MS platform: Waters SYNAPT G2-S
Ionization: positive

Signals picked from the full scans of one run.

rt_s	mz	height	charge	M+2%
1462	210.112	2.1e2	-	-
1462	168.927	2.1e2	-	-
1462	427.766	1.9e2	-	-
1466	219.055	3.8e2	-	-
1466	117.936	2.0e2	-	-
1466	220.111	1.5e2	-	-
1470	192.938	4.1e2	-	-
1470	337.857	3.3e2	-	-
1470	323.830	3.1e2	-	-
1470	411.753	2.7e2	-	-
1474	264.860	4.1e2	-	-
1474	307.044	1.8e2	-	-
1479	314.845	4.2e2	-	-
1479	341.832	3.5e2	-	-
1479	383.846	2.1e2	-	-
